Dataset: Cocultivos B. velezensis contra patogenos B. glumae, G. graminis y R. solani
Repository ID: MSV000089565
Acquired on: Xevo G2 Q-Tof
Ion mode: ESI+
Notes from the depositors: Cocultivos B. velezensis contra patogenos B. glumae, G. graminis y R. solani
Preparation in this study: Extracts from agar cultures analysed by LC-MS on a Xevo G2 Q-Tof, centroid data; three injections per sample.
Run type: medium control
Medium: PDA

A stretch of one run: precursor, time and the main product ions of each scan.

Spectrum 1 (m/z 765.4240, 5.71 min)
142.0639, 20; 155.0740, 12; 184.1112, 14; 186.0874, 10; 199.0910, 26; 227.1323, 14; 228.1411, 9; 259.1203, 25; 287.1447, 15; 331.1828, 21; 419.2209, 27; 419.2530, 16; 435.2191, 11; 495.5709, 15; 659.3928, 32; 661.3467, 9; 713.5179, 11; 765.4244, 999

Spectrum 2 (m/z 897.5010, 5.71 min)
184.1127, 7; 200.1201, 7; 200.1370, 7; 201.1159, 8; 241.1551, 7; 243.0949, 8; 315.1760, 8; 373.4409, 8; 377.1869, 14; 377.2818, 10; 523.2756, 6; 557.9363, 7; 593.3097, 6; 647.4548, 8; 697.3264, 6; 722.3965, 8; 885.5758, 6; 897.5037, 999

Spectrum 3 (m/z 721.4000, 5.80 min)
98.0359, 48; 113.0627, 41; 149.1240, 32; 156.0752, 44; 169.0927, 66; 199.1028, 101; 200.1035, 77; 215.0946, 37; 271.1537, 54; 303.1462, 40; 359.1877, 52; 359.2107, 52; 391.2021, 39; 435.8464, 33; 441.2772, 41; 646.6898, 44; 714.3955, 29; 721.3965, 999

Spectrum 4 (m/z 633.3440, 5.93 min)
83.0129, 48; 98.0421, 47; 111.0428, 97; 112.0505, 52; 127.0391, 44; 140.0803, 82; 170.1002, 53; 215.0918, 64; 227.1312, 47; 259.1145, 43; 265.2656, 73; 287.1523, 121; 303.1420, 45; 331.1695, 48; 373.2011, 45; 575.7381, 54; 578.7098, 98; 633.3498, 999

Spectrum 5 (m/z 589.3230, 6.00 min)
77.0451, 48; 98.0376, 71; 112.0518, 127; 144.0539, 88; 154.1256, 55; 171.0684, 73; 183.0577, 164; 215.0957, 65; 243.1315, 132; 259.1136, 102; 269.1434, 112; 427.1330, 63; 432.1622, 55; 475.0610, 46; 517.7621, 54; 542.4435, 55; 562.3126, 53; 589.3166, 999

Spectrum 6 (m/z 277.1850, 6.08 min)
78.0082, 131; 105.0745, 129; 132.9059, 872; 133.9022, 164; 133.9069, 330; 133.9147, 235; 133.9307, 194; 135.0724, 131; 144.1009, 196; 149.9103, 603; 150.9182, 603; 151.9263, 229; 167.9203, 247; 167.9355, 200; 179.1108, 999; 201.0576, 182; 235.1705, 903; 236.1732, 200

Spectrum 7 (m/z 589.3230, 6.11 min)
83.0113, 20; 111.0394, 88; 112.0499, 41; 127.0377, 43; 138.1373, 24; 142.0628, 70; 155.0690, 64; 156.0764, 30; 171.0642, 70; 243.1265, 83; 259.1223, 30; 287.1493, 17; 303.1230, 17; 365.9306, 16; 427.3474, 16; 485.2557, 21; 516.7674, 17; 589.3209, 999

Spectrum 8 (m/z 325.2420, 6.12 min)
130.0800, 44; 139.0217, 41; 198.9347, 46; 207.8804, 67; 209.8781, 999; 210.8775, 202; 225.8889, 50; 227.8849, 499; 228.8864, 156; 229.8871, 70; 245.9010, 93

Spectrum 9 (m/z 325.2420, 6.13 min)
196.0175, 71; 209.8757, 999; 209.9690, 55; 225.8894, 44; 227.8908, 252; 245.8931, 118

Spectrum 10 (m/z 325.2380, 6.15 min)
192.8836, 54; 198.9348, 55; 209.8778, 999; 210.8836, 107; 227.8880, 441; 245.9014, 40

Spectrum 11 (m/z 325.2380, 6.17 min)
209.8758, 999; 227.8878, 514; 245.8924, 150

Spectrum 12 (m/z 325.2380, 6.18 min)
155.0272, 48; 207.8818, 152; 209.8779, 999; 210.8788, 63; 227.8882, 206; 228.8879, 44; 272.9556, 44

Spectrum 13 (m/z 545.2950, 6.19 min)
81.0792, 24; 111.0446, 34; 112.0544, 45; 124.0775, 41; 186.0943, 38; 190.1220, 25; 199.1074, 34; 204.9207, 23; 217.1172, 23; 219.1780, 23; 244.1461, 66; 309.0815, 33; 317.1261, 30; 349.2340, 25; 411.2841, 28; 449.7767, 28; 532.5042, 25; 545.2917, 999

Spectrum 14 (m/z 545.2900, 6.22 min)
68.0271, 35; 98.0365, 132; 99.0411, 32; 111.0414, 63; 142.0631, 33; 144.0996, 36; 155.0693, 33; 156.0782, 73; 171.0652, 72; 199.0968, 64; 200.0944, 118; 229.1638, 35; 268.1697, 74; 340.0199, 33; 396.7714, 35; 420.3026, 38; 441.2307, 38; 545.2885, 999

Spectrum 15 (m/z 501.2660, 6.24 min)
71.0860, 78; 79.0613, 61; 83.0123, 54; 105.0696, 93; 142.0623, 54; 155.0663, 61; 171.0690, 102; 173.0881, 91; 199.1078, 95; 248.1107, 58; 260.1201, 61; 305.1289, 93; 382.1700, 82; 390.7848, 54; 397.2119, 61; 417.3058, 67; 421.9710, 89; 501.2656, 999

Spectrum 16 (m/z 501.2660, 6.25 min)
107.0566, 45; 130.0628, 49; 131.0488, 55; 142.0620, 60; 147.0678, 47; 149.0203, 56; 155.0764, 49; 168.0794, 78; 195.0958, 80; 260.1168, 45; 272.7324, 56; 291.1311, 45; 320.1620, 53; 342.3645, 56; 398.2014, 47; 407.7851, 111; 425.7976, 47; 501.2594, 999

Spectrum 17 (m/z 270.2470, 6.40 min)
85.1089, 58; 88.0799, 999; 91.0582, 44; 95.0878, 150; 98.0710, 112; 111.0832, 87; 122.9511, 68

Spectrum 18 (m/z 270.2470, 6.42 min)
65.0402, 56; 71.0717, 50; 72.0451, 181; 77.0453, 129; 81.0728, 145; 88.0778, 999; 89.0778, 58; 93.0718, 52; 97.1054, 52; 105.0809, 50; 108.0891, 87; 109.0684, 115; 123.1190, 101; 125.0989, 58; 156.0804, 89; 164.0488, 50; 173.1001, 52; 209.1537, 103

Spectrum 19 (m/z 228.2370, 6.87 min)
92.0578, 47; 100.0775, 105; 102.0917, 128; 108.0169, 111; 108.0654, 60; 116.1103, 260; 127.0417, 45; 130.0654, 74; 130.1363, 56; 143.0854, 58; 146.0684, 58; 148.0894, 145; 228.2375, 999

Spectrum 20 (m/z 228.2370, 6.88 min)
67.9450, 61; 69.0767, 64; 72.0481, 300; 85.0415, 61; 85.0680, 40; 88.0331, 44; 91.0598, 76; 96.9600, 40; 97.1054, 48; 100.0776, 95; 100.0856, 45; 102.0971, 170; 116.1111, 171; 117.1093, 93; 120.0778, 117; 130.1416, 44; 144.1387, 171; 228.2358, 999

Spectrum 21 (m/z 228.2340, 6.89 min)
100.0790, 90; 102.0987, 68; 116.1088, 585; 117.1132, 61; 130.0675, 56; 149.0810, 68; 158.1580, 56; 222.9806, 88; 228.2368, 999

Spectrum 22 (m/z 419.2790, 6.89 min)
91.0570, 999; 184.9499, 181; 256.0275, 46; 419.2822, 326

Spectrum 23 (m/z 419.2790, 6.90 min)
91.0567, 999; 121.0131, 48; 181.1020, 41; 184.9509, 101; 293.1384, 58; 419.2813, 598

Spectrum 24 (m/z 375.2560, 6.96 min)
110.0727, 33; 117.0432, 35; 127.0438, 29; 135.9049, 35; 143.0454, 31; 167.0573, 29; 170.1077, 37; 188.1204, 29; 235.8389, 32; 249.1125, 343; 249.2387, 46; 254.8373, 36; 258.1332, 29; 288.3069, 29; 306.0240, 33; 315.3206, 31; 326.3352, 44; 375.2528, 999

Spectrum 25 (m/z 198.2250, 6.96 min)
71.9282, 92; 78.9881, 109; 114.9697, 43; 120.9418, 70; 138.9546, 999; 139.9575, 76; 140.9504, 44; 156.9202, 44; 156.9616, 306; 158.9623, 117

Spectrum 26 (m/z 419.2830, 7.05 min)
91.0569, 999; 142.0595, 319; 171.0627, 389; 171.0722, 735; 176.0284, 305; 184.0804, 389; 186.0977, 305; 194.0547, 305; 201.8409, 361; 212.2402, 624; 248.1710, 305; 260.1212, 305; 274.0332, 610; 293.1569, 389; 327.3289, 375; 375.3185, 458; 380.0570, 319; 410.8355, 389

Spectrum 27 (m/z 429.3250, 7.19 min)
95.0894, 73; 97.1011, 36; 107.0874, 43; 133.1015, 40; 138.9868, 36; 147.0562, 78; 168.9268, 48; 184.0792, 81; 219.1839, 40; 261.1365, 89; 327.1275, 49; 330.8423, 36; 348.8415, 40; 366.8374, 40; 367.8286, 62; 429.3241, 999

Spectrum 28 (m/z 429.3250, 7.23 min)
88.0184, 55; 118.0698, 31; 120.9782, 42; 131.0949, 35; 133.0668, 30; 139.1121, 31; 144.9638, 29; 148.1141, 35; 301.2412, 29; 306.1264, 30; 330.8281, 37; 331.1850, 35; 347.8366, 30; 349.8153, 34; 354.8242, 30; 384.2155, 75; 388.2766, 36; 429.3243, 999

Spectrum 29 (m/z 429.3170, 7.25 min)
95.0829, 49; 107.0542, 52; 107.0888, 39; 119.0843, 47; 138.9868, 112; 138.9966, 55; 143.1085, 40; 163.1601, 39; 251.8884, 37; 272.1705, 37; 330.8152, 72; 331.8158, 89; 332.8095, 40; 347.8206, 47; 348.8233, 44; 374.3859, 119; 429.3234, 999

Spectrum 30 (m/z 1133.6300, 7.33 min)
287.1478, 999
